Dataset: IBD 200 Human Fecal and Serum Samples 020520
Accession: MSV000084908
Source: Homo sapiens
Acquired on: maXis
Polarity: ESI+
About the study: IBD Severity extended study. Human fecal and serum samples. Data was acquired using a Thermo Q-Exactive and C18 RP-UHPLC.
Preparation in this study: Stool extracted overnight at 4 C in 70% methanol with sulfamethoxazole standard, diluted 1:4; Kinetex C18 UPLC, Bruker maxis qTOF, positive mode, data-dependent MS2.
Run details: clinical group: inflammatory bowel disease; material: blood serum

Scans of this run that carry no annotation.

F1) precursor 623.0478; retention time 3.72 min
331.955 / 58
393.969 / 141
413.974 / 102
415.972 / 103
455.986 / 134
475.993 / 138
477.990 / 391
540.005 / 999
541.013 / 126
558.015 / 275

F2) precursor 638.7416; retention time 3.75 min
120.079 / 864
382.170 / 197
482.650 / 311
505.159 / 272
542.191 / 295
542.694 / 284
565.196 / 999
565.691 / 752
566.196 / 513
630.213 / 296

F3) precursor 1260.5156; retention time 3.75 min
644.013 / 999
926.330 / 214

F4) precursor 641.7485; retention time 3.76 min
120.080 / 163
482.651 / 76
556.184 / 85
565.188 / 174
565.688 / 92
566.192 / 91
638.726 / 999
639.225 / 701
639.727 / 385
640.230 / 177

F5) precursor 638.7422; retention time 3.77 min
120.080 / 553
440.143 / 203
454.136 / 248
492.154 / 145
505.660 / 138
542.184 / 204
556.675 / 331
565.187 / 999
565.692 / 311
566.164 / 142

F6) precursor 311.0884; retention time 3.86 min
92.049 / 417
107.088 / 82
108.044 / 489
124.049 / 72
125.058 / 93
127.049 / 128
154.061 / 132
155.068 / 76
156.012 / 388
156.075 / 999

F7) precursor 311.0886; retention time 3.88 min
65.039 / 66
92.049 / 468
108.043 / 739
141.052 / 101
154.060 / 149
156.010 / 240
156.076 / 999
157.079 / 93
173.058 / 153
245.103 / 57

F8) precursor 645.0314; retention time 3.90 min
287.953 / 36
333.062 / 999
334.067 / 111
335.067 / 76
500.829 / 37

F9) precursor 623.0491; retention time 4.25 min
331.953 / 78
393.969 / 138
413.974 / 68
415.970 / 100
455.987 / 138
475.994 / 203
477.990 / 306
540.005 / 999
541.012 / 140
558.018 / 325

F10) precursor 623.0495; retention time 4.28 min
331.955 / 76
393.967 / 132
413.977 / 98
415.973 / 97
455.984 / 151
475.994 / 163
477.989 / 257
540.006 / 999
541.007 / 112
558.016 / 390

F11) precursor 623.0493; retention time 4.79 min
331.954 / 168
393.971 / 220
413.975 / 98
415.970 / 95
455.985 / 131
475.993 / 206
477.989 / 355
540.007 / 999
541.009 / 125
558.015 / 346

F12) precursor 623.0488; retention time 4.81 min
351.961 / 77
393.970 / 145
413.978 / 114
415.973 / 85
455.987 / 166
475.993 / 170
477.987 / 229
540.006 / 999
541.005 / 103
558.017 / 280

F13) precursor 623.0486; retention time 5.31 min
331.954 / 102
393.969 / 217
413.975 / 98
415.974 / 101
455.986 / 145
475.993 / 224
477.990 / 418
540.006 / 999
541.009 / 127
558.018 / 308

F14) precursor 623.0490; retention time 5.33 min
331.954 / 95
393.969 / 245
413.973 / 90
415.970 / 143
455.989 / 106
475.992 / 189
477.988 / 418
540.005 / 999
541.008 / 109
558.016 / 284

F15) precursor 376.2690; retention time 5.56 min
126.052 / 158
208.143 / 333
209.126 / 738
210.130 / 115
218.128 / 443
275.175 / 677
292.201 / 999
293.185 / 606
302.187 / 991
303.187 / 371

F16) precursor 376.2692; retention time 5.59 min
125.070 / 169
130.999 / 131
208.144 / 260
209.128 / 883
218.126 / 384
275.177 / 565
292.201 / 999
293.186 / 512
302.186 / 954
304.190 / 133

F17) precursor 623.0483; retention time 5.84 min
351.964 / 76
393.969 / 154
413.981 / 80
415.970 / 128
455.988 / 193
475.993 / 202
477.988 / 332
540.006 / 999
541.009 / 73
558.016 / 292

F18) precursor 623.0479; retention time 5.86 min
289.944 / 103
331.956 / 132
351.960 / 103
393.972 / 189
413.979 / 124
455.987 / 228
475.995 / 252
477.989 / 452
540.006 / 999
558.017 / 446

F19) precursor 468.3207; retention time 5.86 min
86.095 / 114
104.107 / 297
125.000 / 91
155.134 / 40
184.073 / 999
185.077 / 67
258.112 / 37
280.993 / 34
286.243 / 33
450.292 / 57

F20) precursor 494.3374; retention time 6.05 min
86.097 / 90
104.106 / 276
105.110 / 22
124.999 / 104
184.073 / 999
185.075 / 56
258.107 / 21
311.257 / 37
312.261 / 20
476.305 / 23

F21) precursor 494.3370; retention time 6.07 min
86.096 / 55
87.099 / 26
104.106 / 270
105.109 / 31
124.999 / 147
184.073 / 999
185.077 / 41
258.109 / 27
417.239 / 41
476.318 / 33

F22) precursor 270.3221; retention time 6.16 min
86.104 / 64
100.112 / 76
102.127 / 240
130.947 / 58
136.930 / 77
154.943 / 65
184.206 / 236
185.205 / 94
186.220 / 999
187.223 / 155

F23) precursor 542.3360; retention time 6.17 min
86.096 / 86
104.108 / 77
146.981 / 999
184.073 / 369
240.099 / 75
337.273 / 609
338.275 / 152
359.259 / 58
483.249 / 675
484.252 / 185

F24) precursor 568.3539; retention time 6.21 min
124.998 / 40
146.981 / 284
184.045 / 37
184.072 / 999
185.073 / 31
361.276 / 52
383.257 / 24
384.251 / 24
507.248 / 108

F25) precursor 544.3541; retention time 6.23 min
104.108 / 238
124.999 / 72
146.981 / 125
184.072 / 999
337.270 / 58
386.080 / 38
483.248 / 455
484.250 / 51
485.206 / 77
542.322 / 139

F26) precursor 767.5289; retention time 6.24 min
104.106 / 999
542.308 / 474
619.100 / 448
670.086 / 365

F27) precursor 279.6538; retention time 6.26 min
86.096 / 164
104.106 / 381
112.990 / 479
124.999 / 199
136.930 / 197
162.945 / 292
180.956 / 144
184.072 / 999
192.956 / 142
210.969 / 150

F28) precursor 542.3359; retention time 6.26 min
86.096 / 170
104.106 / 837
105.109 / 73
124.998 / 64
146.980 / 249
184.072 / 898
337.273 / 134
483.249 / 999
484.252 / 262
485.252 / 45

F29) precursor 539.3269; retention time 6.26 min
104.106 / 666
105.109 / 29
146.980 / 67
184.072 / 106
337.276 / 45
473.198 / 25
483.248 / 999
484.250 / 152
502.330 / 71
509.778 / 65

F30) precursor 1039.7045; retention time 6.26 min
104.107 / 142
184.075 / 30
520.281 / 18
520.340 / 999
521.340 / 244
522.345 / 47
523.343 / 19
534.358 / 17
542.322 / 60
623.436 / 23

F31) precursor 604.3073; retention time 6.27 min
104.106 / 999
296.056 / 106
337.207 / 94
483.247 / 269
484.245 / 159
502.260 / 281
543.323 / 104
558.288 / 295
600.885 / 99
601.372 / 104

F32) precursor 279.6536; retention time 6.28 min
86.095 / 245
104.107 / 441
112.990 / 504
124.999 / 215
131.000 / 160
136.931 / 170
162.946 / 225
180.956 / 276
184.073 / 999
240.099 / 150

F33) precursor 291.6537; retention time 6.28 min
86.097 / 198
91.053 / 110
104.106 / 608
112.990 / 312
124.999 / 227
130.999 / 169
162.946 / 404
180.958 / 187
184.073 / 999
192.957 / 111

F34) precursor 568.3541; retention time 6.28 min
86.096 / 59
104.107 / 585
124.999 / 63
146.981 / 98
184.072 / 999
185.075 / 61
507.249 / 597
508.252 / 141
509.251 / 42
566.322 / 75

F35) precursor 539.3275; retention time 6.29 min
104.106 / 999
146.982 / 38
184.073 / 817
337.275 / 58
483.248 / 977
484.254 / 136
502.321 / 37
509.772 / 39
510.277 / 38
526.330 / 126

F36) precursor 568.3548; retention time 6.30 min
86.096 / 127
104.107 / 477
146.981 / 211
184.072 / 999
185.075 / 68
258.113 / 83
507.250 / 871
508.251 / 223
509.259 / 53
566.323 / 200

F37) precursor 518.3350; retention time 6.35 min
86.097 / 138
95.085 / 78
104.106 / 375
109.101 / 69
146.981 / 999
184.073 / 681
313.274 / 732
314.278 / 233
459.248 / 510
460.258 / 141

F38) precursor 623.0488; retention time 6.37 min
331.953 / 133
393.969 / 194
413.975 / 121
415.972 / 147
455.986 / 135
475.994 / 220
477.990 / 358
540.006 / 999
541.007 / 124
558.015 / 314

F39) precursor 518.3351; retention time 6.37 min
86.095 / 194
104.105 / 387
124.999 / 61
146.981 / 782
184.073 / 999
185.077 / 103
258.118 / 63
313.272 / 568
314.278 / 90
459.250 / 323

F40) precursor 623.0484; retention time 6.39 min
331.952 / 77
393.971 / 137
413.974 / 106
415.971 / 127
455.988 / 156
475.994 / 182
477.990 / 262
540.006 / 999
541.010 / 125
558.019 / 316

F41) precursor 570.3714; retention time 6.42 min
86.095 / 41
104.107 / 201
105.108 / 25
146.981 / 38
184.072 / 999
185.074 / 39
363.288 / 49
364.294 / 22
552.342 / 23
568.350 / 49

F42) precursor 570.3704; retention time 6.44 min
86.096 / 93
104.106 / 431
105.110 / 31
124.998 / 74
146.983 / 27
180.956 / 31
184.073 / 999
185.076 / 100
534.297 / 27
552.352 / 33

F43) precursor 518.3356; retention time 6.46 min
86.096 / 77
104.106 / 605
105.109 / 55
146.981 / 215
184.073 / 43
313.273 / 213
314.277 / 57
459.247 / 999
460.250 / 217
478.329 / 52

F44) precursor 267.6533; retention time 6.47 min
86.096 / 203
104.107 / 619
112.990 / 501
124.999 / 214
136.930 / 287
162.946 / 353
180.956 / 315
184.072 / 999
198.967 / 162
210.967 / 175

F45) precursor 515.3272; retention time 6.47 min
86.096 / 68
104.106 / 639
105.111 / 33
146.981 / 53
313.273 / 83
459.247 / 999
460.251 / 175
478.263 / 23
478.328 / 71
485.776 / 52

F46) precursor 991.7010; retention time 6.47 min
104.106 / 125
184.073 / 66
478.331 / 57
496.340 / 999
497.345 / 254
498.345 / 32
510.348 / 17
518.325 / 50
519.320 / 24
599.446 / 47

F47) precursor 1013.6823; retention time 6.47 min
104.106 / 720
459.250 / 79
460.255 / 61
496.332 / 55
518.324 / 999
519.325 / 369

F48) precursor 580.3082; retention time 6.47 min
104.106 / 999
162.945 / 239
331.215 / 134
431.184 / 118
459.250 / 141
460.250 / 130
478.259 / 249
479.264 / 158
482.747 / 117
534.290 / 217

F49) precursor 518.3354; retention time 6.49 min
86.096 / 107
104.107 / 581
105.109 / 51
146.981 / 262
184.072 / 126
313.272 / 158
314.281 / 56
459.247 / 999
460.251 / 288
461.256 / 63

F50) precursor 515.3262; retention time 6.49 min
86.098 / 30
104.106 / 487
105.110 / 21
146.980 / 44
313.273 / 66
415.220 / 27
459.248 / 999
460.253 / 100
478.321 / 40
512.319 / 43

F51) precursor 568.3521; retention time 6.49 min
86.095 / 62
104.107 / 640
146.980 / 92
176.995 / 61
184.070 / 299
363.287 / 137
364.294 / 56
385.268 / 55
509.263 / 999
510.270 / 288

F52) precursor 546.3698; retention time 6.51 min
86.095 / 81
104.106 / 302
124.999 / 69
146.981 / 55
166.060 / 17
184.072 / 999
185.077 / 61
258.110 / 23
339.289 / 28
528.344 / 30

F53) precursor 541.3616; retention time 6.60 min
86.094 / 110
104.106 / 448
191.126 / 48
339.294 / 120
484.816 / 49
485.262 / 999
486.268 / 134
507.822 / 53

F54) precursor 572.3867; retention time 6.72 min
86.097 / 41
104.106 / 356
153.066 / 38
184.072 / 999
185.076 / 74
272.139 / 32
298.899 / 40
309.159 / 38
554.348 / 38
569.299 / 63

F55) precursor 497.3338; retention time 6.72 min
104.106 / 296
184.072 / 999
419.211 / 223
494.819 / 281

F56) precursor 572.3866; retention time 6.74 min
59.049 / 47
86.096 / 107
104.106 / 531
105.112 / 76
124.998 / 66
184.072 / 999
253.103 / 50
389.304 / 81
506.834 / 53
554.355 / 47

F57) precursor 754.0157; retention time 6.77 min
133.084 / 55
184.072 / 999

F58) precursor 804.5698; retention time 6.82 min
146.983 / 88
184.072 / 999
184.197 / 49
185.075 / 116
227.087 / 54
622.490 / 48
745.486 / 91
748.551 / 54
804.563 / 68

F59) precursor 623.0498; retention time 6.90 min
351.960 / 90
393.972 / 221
413.973 / 94
415.977 / 84
455.987 / 114
475.993 / 155
477.988 / 239
540.006 / 999
541.006 / 88
558.017 / 351

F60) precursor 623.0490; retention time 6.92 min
351.960 / 91
393.968 / 187
413.973 / 89
415.971 / 129
455.987 / 171
475.992 / 195
477.988 / 427
540.006 / 999
541.014 / 115
558.018 / 330

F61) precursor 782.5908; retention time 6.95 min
104.106 / 18
146.979 / 20
184.073 / 999
185.080 / 52
575.509 / 45
576.504 / 26
597.486 / 44
721.479 / 123
722.494 / 27
780.551 / 105

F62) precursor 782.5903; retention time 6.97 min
146.983 / 72
184.072 / 999
185.075 / 72
546.339 / 19
576.503 / 19
597.488 / 51
598.491 / 51
721.475 / 111
722.486 / 45
780.553 / 137

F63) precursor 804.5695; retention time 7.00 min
129.092 / 41
146.979 / 49
184.073 / 999
185.075 / 151
516.717 / 46
621.474 / 65
745.472 / 59
804.559 / 77

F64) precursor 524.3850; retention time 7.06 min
86.096 / 58
104.106 / 303
105.109 / 21
124.999 / 62
166.063 / 13
184.072 / 999
185.076 / 57
258.109 / 26
341.304 / 40
506.360 / 35

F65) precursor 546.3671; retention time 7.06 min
86.098 / 60
104.106 / 388
146.981 / 174
176.989 / 21
341.306 / 138
342.306 / 57
487.279 / 999
488.283 / 242
489.288 / 39
506.355 / 23

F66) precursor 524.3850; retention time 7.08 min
86.096 / 74
104.106 / 326
105.109 / 23
124.999 / 67
166.061 / 18
184.072 / 999
185.075 / 56
258.109 / 26
341.304 / 44
506.362 / 40

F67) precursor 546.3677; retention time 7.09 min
86.096 / 55
104.106 / 490
105.113 / 20
146.980 / 185
341.305 / 180
342.307 / 47
443.259 / 17
487.278 / 999
488.282 / 250
489.294 / 37

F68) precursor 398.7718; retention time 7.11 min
86.097 / 114
125.000 / 84
162.951 / 90
163.016 / 272
181.028 / 73
309.181 / 70
319.194 / 746
320.200 / 173
337.204 / 999
338.207 / 313

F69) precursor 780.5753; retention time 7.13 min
86.094 / 47
124.998 / 33
146.981 / 115
184.072 / 999
185.075 / 51
575.505 / 54
597.485 / 122
598.488 / 33
721.477 / 174
722.483 / 103

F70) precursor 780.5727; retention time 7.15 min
86.097 / 34
146.981 / 148
184.073 / 999
185.078 / 24
575.507 / 34
597.485 / 99
598.494 / 81
598.551 / 27
721.479 / 139
722.483 / 51

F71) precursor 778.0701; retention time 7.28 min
146.972 / 97
157.083 / 108
184.073 / 999
226.951 / 160
597.499 / 96
721.478 / 579
722.481 / 269
723.473 / 109
774.542 / 173
774.614 / 150

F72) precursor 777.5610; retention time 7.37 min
146.977 / 76
184.073 / 999
185.074 / 98
597.487 / 145
721.474 / 520
722.481 / 91
727.568 / 77
773.616 / 67
774.604 / 122

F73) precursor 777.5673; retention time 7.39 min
146.980 / 148
184.071 / 999
575.493 / 120
597.474 / 94
721.476 / 708
722.484 / 253
723.488 / 184
774.552 / 97
774.665 / 88
775.585 / 88

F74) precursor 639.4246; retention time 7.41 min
287.190 / 835
297.167 / 999

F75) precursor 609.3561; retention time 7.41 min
606.337 / 316
606.408 / 723
606.890 / 999

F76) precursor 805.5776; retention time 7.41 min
104.109 / 24
146.984 / 36
184.072 / 999
599.504 / 26
622.488 / 26
625.529 / 29
745.469 / 29
746.487 / 27
748.567 / 40
750.571 / 56

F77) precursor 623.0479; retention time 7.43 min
331.954 / 92
351.960 / 92
393.972 / 203
413.976 / 112
415.974 / 86
455.987 / 173
475.994 / 175
477.991 / 345
540.006 / 999
558.018 / 296

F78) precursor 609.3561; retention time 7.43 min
184.071 / 818
417.098 / 356
479.323 / 368
606.424 / 999
606.895 / 880
607.393 / 506

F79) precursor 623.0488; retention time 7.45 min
331.956 / 126
393.973 / 159
413.976 / 148
415.972 / 113
455.984 / 186
475.994 / 245
477.987 / 401
540.006 / 999
541.003 / 82
558.013 / 224

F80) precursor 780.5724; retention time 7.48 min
86.096 / 137
146.981 / 333
184.073 / 999
185.077 / 57
575.503 / 143
597.487 / 343
598.490 / 92
599.493 / 38
721.482 / 268
722.485 / 154

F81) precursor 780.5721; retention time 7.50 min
86.096 / 44
146.980 / 243
184.072 / 999
185.075 / 50
575.501 / 104
576.511 / 37
597.485 / 229
598.489 / 107
721.477 / 232
722.484 / 100

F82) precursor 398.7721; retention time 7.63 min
86.096 / 141
124.999 / 102
163.015 / 121
295.193 / 116
319.194 / 707
320.199 / 105
331.215 / 58
337.205 / 999
338.207 / 177
355.214 / 95

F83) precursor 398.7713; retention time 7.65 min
86.096 / 214
124.998 / 102
163.014 / 110
184.073 / 75
295.195 / 97
319.193 / 731
320.201 / 133
337.205 / 999
338.207 / 135
355.217 / 78

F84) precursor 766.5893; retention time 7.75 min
146.981 / 129
184.073 / 999
245.141 / 53
339.297 / 44
459.728 / 37
625.517 / 124
628.533 / 51
708.498 / 46
721.470 / 47
758.569 / 48

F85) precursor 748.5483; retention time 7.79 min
184.072 / 999
185.075 / 91
185.137 / 87
279.267 / 130
361.275 / 136
364.256 / 182
385.274 / 589
386.278 / 161
603.526 / 213
604.532 / 274

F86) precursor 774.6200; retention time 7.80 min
146.980 / 175
164.006 / 55
184.072 / 999
185.070 / 58
385.270 / 56
478.331 / 92
502.323 / 88
575.504 / 73
597.488 / 183
721.476 / 175

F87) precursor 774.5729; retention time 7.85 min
86.096 / 92
146.980 / 145
184.072 / 999
185.075 / 129
478.332 / 90
502.321 / 99
503.336 / 62
575.505 / 87
597.483 / 203
721.480 / 202

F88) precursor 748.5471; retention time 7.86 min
121.103 / 143
184.071 / 999
279.264 / 134
361.273 / 152
364.260 / 176
385.273 / 739
386.276 / 374
603.538 / 163
604.534 / 489
609.522 / 134

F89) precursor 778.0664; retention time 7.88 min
146.980 / 73
184.072 / 999
385.277 / 95
502.332 / 82
597.488 / 155
721.480 / 788
722.479 / 212
774.544 / 95
775.544 / 71
775.612 / 77

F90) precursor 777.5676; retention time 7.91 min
86.095 / 67
146.979 / 56
184.072 / 999
385.272 / 88
597.486 / 127
721.480 / 623
722.482 / 251
774.539 / 96
774.665 / 57
775.572 / 105

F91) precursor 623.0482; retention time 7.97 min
331.951 / 80
393.971 / 115
413.979 / 144
415.976 / 127
455.989 / 179
475.995 / 154
477.988 / 349
540.006 / 999
541.007 / 99
558.018 / 357

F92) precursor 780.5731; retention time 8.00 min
86.096 / 55
146.981 / 214
184.072 / 999
185.075 / 41
575.503 / 72
576.505 / 44
597.485 / 248
598.491 / 83
721.479 / 222
722.485 / 93

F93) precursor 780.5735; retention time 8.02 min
86.095 / 40
146.981 / 183
184.072 / 999
185.075 / 51
575.503 / 74
576.513 / 24
597.486 / 190
598.490 / 62
721.479 / 136
722.484 / 74

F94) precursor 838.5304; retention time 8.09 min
184.072 / 999
575.506 / 160
721.480 / 258
725.549 / 257
776.595 / 299
780.552 / 538
781.550 / 450
782.549 / 147
835.668 / 562
836.670 / 214

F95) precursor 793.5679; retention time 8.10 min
146.981 / 36
184.073 / 999
185.075 / 105
186.076 / 47
653.552 / 53
654.564 / 34
666.483 / 63
667.498 / 38
725.556 / 158
726.571 / 54

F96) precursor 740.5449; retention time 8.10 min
184.073 / 999
185.074 / 121
542.495 / 54
599.499 / 170
600.513 / 128
603.535 / 664
604.541 / 186
667.487 / 74
721.467 / 52
725.556 / 74

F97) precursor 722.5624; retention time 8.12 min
103.074 / 38
184.074 / 129
359.253 / 36
542.491 / 225
543.508 / 61
583.505 / 120
666.486 / 999
667.491 / 320
668.495 / 66
719.578 / 59

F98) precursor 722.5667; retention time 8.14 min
86.096 / 49
89.059 / 48
184.074 / 62
337.271 / 38
542.489 / 164
583.503 / 93
584.511 / 47
666.482 / 999
667.489 / 225
720.592 / 49

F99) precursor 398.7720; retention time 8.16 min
86.097 / 167
163.015 / 173
184.073 / 247
313.200 / 114
319.192 / 959
320.195 / 284
331.214 / 142
337.202 / 999
338.208 / 152
355.208 / 121

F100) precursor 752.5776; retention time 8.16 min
184.073 / 999
361.275 / 408
362.273 / 82
385.275 / 96
386.276 / 78
392.296 / 141
609.521 / 57
611.541 / 109
725.559 / 155
726.560 / 75

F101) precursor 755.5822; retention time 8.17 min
184.072 / 999
185.075 / 39
361.272 / 30
392.291 / 17
725.563 / 14
753.590 / 15

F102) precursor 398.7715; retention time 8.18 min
125.000 / 93
163.014 / 69
184.071 / 398
319.196 / 525
320.199 / 110
331.216 / 104
337.203 / 999
338.208 / 144
339.210 / 64
355.211 / 60

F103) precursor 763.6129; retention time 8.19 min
184.073 / 999
185.075 / 126
186.078 / 47
621.530 / 31
725.560 / 15
759.573 / 212
759.640 / 34
760.579 / 373
761.582 / 114
761.645 / 30

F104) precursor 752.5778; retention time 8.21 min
184.072 / 999
361.272 / 364
362.279 / 108
385.276 / 87
386.277 / 152
392.292 / 141
611.542 / 102
725.559 / 222
726.559 / 84
750.543 / 98

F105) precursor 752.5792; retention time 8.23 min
184.073 / 999
361.273 / 473
362.280 / 98
364.266 / 60
385.267 / 66
386.277 / 148
392.293 / 204
611.538 / 83
725.557 / 161
726.561 / 81

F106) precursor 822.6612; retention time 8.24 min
89.059 / 72
140.067 / 75
146.980 / 91
184.072 / 999
478.322 / 65
638.590 / 99
725.562 / 136
762.588 / 79
820.622 / 65
822.661 / 65

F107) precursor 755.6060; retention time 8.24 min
184.072 / 999
185.076 / 43
361.273 / 43
392.291 / 15
725.559 / 15
753.591 / 22

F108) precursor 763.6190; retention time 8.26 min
184.072 / 999
185.075 / 166
186.077 / 60
625.521 / 21
759.573 / 162
760.576 / 363
761.581 / 106
761.633 / 36

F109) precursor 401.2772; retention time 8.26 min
163.016 / 86
180.958 / 71
184.072 / 359
295.194 / 85
319.192 / 770
337.205 / 999
338.205 / 92
355.218 / 121
371.265 / 65
399.217 / 117

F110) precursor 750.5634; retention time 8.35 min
184.071 / 203
361.274 / 999
362.276 / 173
364.260 / 204
385.272 / 380
386.275 / 207
392.292 / 498
609.525 / 138
611.542 / 222
725.548 / 142

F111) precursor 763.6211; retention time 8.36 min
184.072 / 999
185.075 / 134
186.077 / 43
622.539 / 10
625.519 / 20
759.573 / 162
759.643 / 27
760.578 / 307
761.583 / 98
761.654 / 28

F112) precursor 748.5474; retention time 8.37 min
146.981 / 99
184.072 / 999
361.273 / 623
385.276 / 562
392.293 / 233
569.455 / 122
570.527 / 140
603.540 / 116
604.539 / 220
693.450 / 104

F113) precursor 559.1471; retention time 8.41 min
237.112 / 999
357.070 / 987
371.264 / 734

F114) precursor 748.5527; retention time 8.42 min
184.072 / 999
361.272 / 496
362.272 / 125
364.264 / 127
385.269 / 313
386.281 / 171
392.295 / 193
570.521 / 155
603.535 / 197
604.537 / 259

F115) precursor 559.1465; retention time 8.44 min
259.143 / 440
357.074 / 999
358.071 / 510
466.277 / 468

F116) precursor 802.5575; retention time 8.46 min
86.096 / 44
146.981 / 148
184.073 / 999
185.077 / 30
597.493 / 30
619.471 / 271
620.473 / 87
743.463 / 200
744.465 / 97
745.471 / 32

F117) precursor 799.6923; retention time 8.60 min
86.096 / 75
146.981 / 112
184.073 / 999
185.076 / 58
597.490 / 54
619.470 / 342
620.472 / 142
743.464 / 302
744.464 / 87
745.480 / 33

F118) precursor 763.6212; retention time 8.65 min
177.113 / 10
184.073 / 999
185.075 / 144
186.076 / 41
625.515 / 44
759.576 / 130
760.492 / 12
760.578 / 259
761.581 / 60
761.650 / 15
